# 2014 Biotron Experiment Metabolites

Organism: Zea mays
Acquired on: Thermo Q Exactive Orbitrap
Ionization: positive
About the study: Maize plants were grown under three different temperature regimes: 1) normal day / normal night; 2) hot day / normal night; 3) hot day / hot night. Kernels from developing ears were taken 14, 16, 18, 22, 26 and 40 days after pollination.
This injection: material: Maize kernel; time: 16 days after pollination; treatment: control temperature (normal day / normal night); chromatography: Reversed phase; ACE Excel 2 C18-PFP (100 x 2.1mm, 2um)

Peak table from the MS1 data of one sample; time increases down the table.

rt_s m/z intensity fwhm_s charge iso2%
442 70.0132 4.3e5 3 - -
443 146.1178 1.2e6 5 1 -
443 89.5073 1.0e6 5 - -
443 227.9829 2.5e5 198 - -
443 220.5468 1.4e5 3 - -
444 91.0282 7.5e5 8 - -
445 154.9903 8.0e5 247 - -
445 220.9347 1.3e5 50 - -
445 229.1547 9.6e4 8 - -
446 90.9773 4.1e5 298 - -
446 532.1673 9.3e4 4 - -
446 305.1568 1.3e6 4 1 -
446 328.2324 5.5e5 4 1 -
446 300.2020 5.0e5 4 1 -
446 283.1754 2.8e5 4 1 -
446 102.0231 2.0e5 9 - -
446 285.5600 1.7e5 4 2 -
446 261.1442 1.7e5 3 - -
447 123.0491 6.4e5 29 - -
447 102.0073 2.1e5 3 - -
447 136.0620 1.6e5 5 - -
447 113.0361 9.3e4 8 - -
448 193.9737 2.6e5 50 - -
448 89.5073 1.1e6 8 - -
449 94.5462 2.2e5 18 - -
449 206.0204 8.9e4 51 - -
450 130.5093 5.3e5 65 - -
450 91.0252 1.2e5 4 - -
450 70.0132 4.9e5 4 - -
451 91.0281 7.7e5 2 - -
451 225.1100 1.6e5 13 - -
451 94.5475 1.6e5 16 - -
451 155.5049 1.1e5 40 - -
451 156.0424 2.6e5 46 - -
451 212.5496 8.8e4 3 - -
452 149.0419 8.8e5 3 - -
452 102.0620 2.0e5 2 - -
452 102.0458 1.9e5 25 - -
452 169.5549 1.9e5 4 2 -
452 192.1387 1.9e5 11 - -
452 70.0131 4.2e5 2 - -
452 149.5434 9.6e4 3 - -
452 179.0030 9.1e4 48 - -
453 110.5224 9.2e5 17 - -
453 212.0555 2.1e5 3 - -
453 90.5074 1.6e5 2 - -
453 353.0840 1.4e5 4 - -
453 158.0470 1.3e5 3 - -
453 208.0948 1.2e5 15 - -
454 90.5074 1.3e5 7 - -
454 287.5365 1.2e5 7 2 -
454 292.5683 1.1e5 3 - -
454 196.5455 9.7e4 5 - -
454 231.1706 9.1e4 7 - -
454 226.0641 9.0e4 5 - -
454 212.5203 8.7e4 4 - -
455 432.0404 1.5e5 6 1 50
455 424.0329 1.4e5 5 - -
455 387.1405 1.1e5 4 - -
455 345.1316 8.7e4 3 - -
455 237.5721 6.6e5 6 - -
455 234.0525 5.6e5 4 2 -
455 740.2243 3.2e5 4 1 -
455 247.5571 1.8e5 6 2 -
455 254.5660 1.8e5 4 - -
455 317.1212 2.2e5 3 - -
456 573.6403 8.3e5 4 2 -
456 266.0738 8.2e5 6 1 -
456 213.5396 6.3e5 6 - -
456 162.0554 6.3e5 5 1 -
456 415.1723 3.6e5 4 1 -
456 397.0730 2.1e5 5 2 -
456 347.1319 1.8e5 3 - -
456 758.1958 1.6e5 3 2 -
456 777.1682 1.6e5 5 - -
456 102.0555 1.4e5 7 - -
456 142.0978 1.2e5 25 - -
456 792.1316 8.8e4 4 - -
456 233.0335 1.5e6 6 - -
456 739.2223 8.9e5 4 - -
456 408.0701 3.1e5 4 1 12
456 227.0441 2.8e5 9 2 -
456 783.1830 1.4e5 5 1 -
456 235.0315 1.2e5 6 - -
456 793.1391 1.1e5 4 1 -
456 293.1500 1.0e5 3 - -
456 253.5471 9.9e5 6 2 -
456 204.5342 4.7e5 6 - -
456 381.0979 2.6e5 5 2 -
456 434.0848 2.4e5 6 - -
456 238.0731 2.2e5 6 - -
456 408.0589 2.1e5 6 - -
456 469.0312 1.7e5 6 - -
456 423.0249 1.7e5 6 - -
456 509.1756 1.7e5 3 - -
456 470.0386 1.5e5 6 - -
456 111.5381 1.4e5 2 - -
456 391.0839 1.4e5 5 2 -
456 465.0592 1.2e5 4 - -
456 120.0450 1.1e5 6 - -
